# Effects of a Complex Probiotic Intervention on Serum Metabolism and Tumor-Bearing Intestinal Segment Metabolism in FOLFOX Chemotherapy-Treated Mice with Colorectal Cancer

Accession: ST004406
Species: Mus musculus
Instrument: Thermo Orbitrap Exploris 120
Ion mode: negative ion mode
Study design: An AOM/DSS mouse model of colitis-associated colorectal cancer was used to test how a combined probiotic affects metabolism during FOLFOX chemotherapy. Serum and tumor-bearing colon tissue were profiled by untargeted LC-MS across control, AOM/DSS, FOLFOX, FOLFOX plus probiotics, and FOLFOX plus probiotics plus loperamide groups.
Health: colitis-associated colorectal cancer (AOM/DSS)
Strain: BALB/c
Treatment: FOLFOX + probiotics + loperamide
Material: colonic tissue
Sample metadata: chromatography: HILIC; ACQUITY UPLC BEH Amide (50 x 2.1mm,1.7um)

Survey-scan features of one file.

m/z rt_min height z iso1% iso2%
577.372 0.45 6.2e5 - - -
155.107 0.45 5.8e5 - - -
503.175 0.45 3.9e5 - - -
154.947 0.45 3.2e5 - - -
119.017 0.45 2.7e5 - - -
381.077 0.45 2.3e5 - - -
136.891 0.45 1.7e5 - - -
140.986 0.46 1.6e6 - - -
409.271 0.46 7.9e5 - - -
265.180 0.46 7.0e5 - - -
173.019 0.46 6.3e5 - - -
217.002 0.46 5.3e5 - - -
210.007 0.46 4.7e5 - - -
202.050 0.46 4.6e5 - - -
101.060 0.46 4.5e5 - - -
295.190 0.46 3.1e5 - - -
141.091 0.46 2.8e5 - - -
209.154 0.46 2.5e5 - - -
474.260 0.46 2.1e5 - - -
557.258 0.46 1.8e5 - - -
326.186 0.46 1.6e5 - - -
129.091 0.47 1.6e6 - - -
199.133 0.47 3.8e5 - - -
313.237 0.47 2.9e5 - - -
180.841 0.47 2.9e5 - - -
279.613 0.47 2.5e5 - - -
219.174 0.47 2.3e5 - - -
142.020 0.47 2.0e5 - - -
501.947 0.48 5.1e5 - - -
937.524 0.48 4.7e5 - - -
946.563 0.48 3.9e5 1 72 -
599.281 0.48 3.3e5 - - -
338.268 0.48 2.6e5 - - -
961.526 0.48 2.2e5 - - -
257.027 0.50 1.5e6 - - -
210.985 0.50 1.4e6 - - -
135.029 0.50 1.4e6 - - -
395.045 0.50 9.4e5 - - -
273.001 0.50 9.4e5 - - -
644.936 0.50 9.2e5 - - -
840.955 0.50 8.4e5 - - -
309.986 0.50 7.4e5 - - -
666.287 0.50 7.1e5 - - -
239.016 0.50 6.3e5 - - -
541.226 0.50 5.9e5 1 26 -
948.577 0.50 5.0e5 1 43 -
214.995 0.50 5.0e5 - - -
673.281 0.50 4.7e5 1 31 -
824.980 0.50 4.6e5 - - -
531.297 0.50 4.4e5 - - -
254.990 0.50 4.3e5 - - -
226.959 0.50 3.8e5 - - -
271.006 0.50 3.8e5 - - -
181.011 0.50 3.7e5 - - -
198.933 0.50 3.3e5 - - -
112.051 0.50 3.1e5 - - -
216.944 0.50 2.9e5 - - -
521.070 0.50 2.8e5 - - -
363.019 0.50 2.5e5 - - -
422.977 0.50 2.4e5 - - -
438.951 0.50 2.4e5 - - -
286.934 0.50 2.4e5 - - -
207.102 0.50 2.3e5 - - -
498.972 0.50 2.2e5 - - -
168.954 0.50 2.0e5 - - -
262.983 0.50 1.8e5 - - -
229.180 0.50 1.8e5 - - -
80.965 0.50 1.7e5 - - -
284.991 0.50 1.7e5 - - -
251.999 0.51 4.7e5 - - -
135.045 0.51 3.4e5 - - -
312.253 0.51 3.3e5 - - -
159.965 0.51 3.0e5 - - -
151.006 0.51 2.8e5 - - -
394.055 0.51 2.8e5 - - -
331.059 0.51 2.8e5 - - -
89.027 0.51 2.8e5 - - -
385.001 0.51 2.5e5 - - -
271.092 0.51 2.5e5 - - -
159.064 0.51 2.3e5 - - -
563.208 0.51 2.0e5 - - -
204.033 0.51 1.8e5 - - -
296.007 0.52 1.4e6 - - -
106.041 0.52 1.3e6 - - -
168.102 0.52 1.0e6 - - -
201.996 0.52 7.6e5 - - -
201.025 0.52 5.2e5 - - -
143.991 0.52 4.7e5 - - -
111.947 0.52 3.7e5 - - -
485.973 0.52 3.2e5 - - -
273.980 0.52 2.5e5 - - -
349.200 0.52 2.3e5 - - -
330.996 0.52 1.5e5 - - -
207.050 0.53 1.1e6 - - -
270.040 0.53 8.6e5 - - -
348.071 0.53 8.3e5 - - -
381.030 0.53 8.2e5 - - -
411.066 0.53 6.6e5 - - -
324.107 0.53 5.1e5 - - -
408.092 0.53 5.1e5 - - -
